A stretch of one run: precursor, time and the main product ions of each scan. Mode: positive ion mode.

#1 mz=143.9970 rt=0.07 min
84.9604/1.000
97.0082/0.121
102.9708/0.205
120.0238/0.228
120.9809/0.053
121.9663/0.050
122.0196/0.653

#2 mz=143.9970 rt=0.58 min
56.9656/0.043
84.9604/1.000
97.0081/0.110
102.9708/0.195
120.0239/0.252
120.9811/0.048
121.9664/0.051
122.0195/0.669

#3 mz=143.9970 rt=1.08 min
84.9603/1.000
97.0081/0.098
102.9708/0.169
120.0240/0.264
121.9667/0.056
122.0196/0.682

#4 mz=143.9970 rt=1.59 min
84.9604/1.000
97.0080/0.137
102.9709/0.193
120.0239/0.378
120.9816/0.085
121.9668/0.050
122.0196/0.696

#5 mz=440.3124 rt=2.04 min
57.0507/0.035
58.9613/0.045
99.9876/0.055
100.0831/0.034
196.1336/0.134
214.1440/0.147
227.1756/0.764
296.2882/0.039
336.0482/0.036
440.3122/1.000

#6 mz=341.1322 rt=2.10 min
163.0325/0.215
164.0406/0.168
165.0484/0.272
323.1211/1.000
324.1254/0.105
341.1281/0.083

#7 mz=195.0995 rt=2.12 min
72.9379/0.169
90.9483/0.065
113.9641/1.000
131.9744/0.595
135.0442/0.129
195.1004/0.043

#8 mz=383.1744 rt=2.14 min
211.0646/0.052
218.0786/0.041
229.0748/1.000
229.0961/0.051
230.0787/0.073
247.0857/0.375
383.1714/0.197

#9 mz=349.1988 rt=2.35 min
71.1932/0.065
99.9036/0.069
104.3743/0.059
107.7070/0.077
124.6872/0.064
140.7923/0.060
165.0488/0.108
201.5814/0.068
247.3894/0.070
349.1992/1.000

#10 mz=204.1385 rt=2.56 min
72.9378/0.086
113.9641/1.000
131.9745/0.527
154.9903/0.099
204.1385/0.950

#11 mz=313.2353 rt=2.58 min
57.0708/0.058
81.0708/0.066
113.9472/0.062
160.9421/0.063
171.8344/0.070
313.2354/1.000

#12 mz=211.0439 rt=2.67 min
81.0706/0.043
119.9576/0.076
129.9347/0.057
147.9452/0.148
150.0663/0.296
151.0122/0.067
152.0068/0.747
168.0770/1.000
169.0809/0.184
195.0129/0.125

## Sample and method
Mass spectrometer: Q Exactive
Run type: blank
Method: C18 RP UHPLC, Q Exactive, positive mode
Project: Lab Serum Samples 11122019
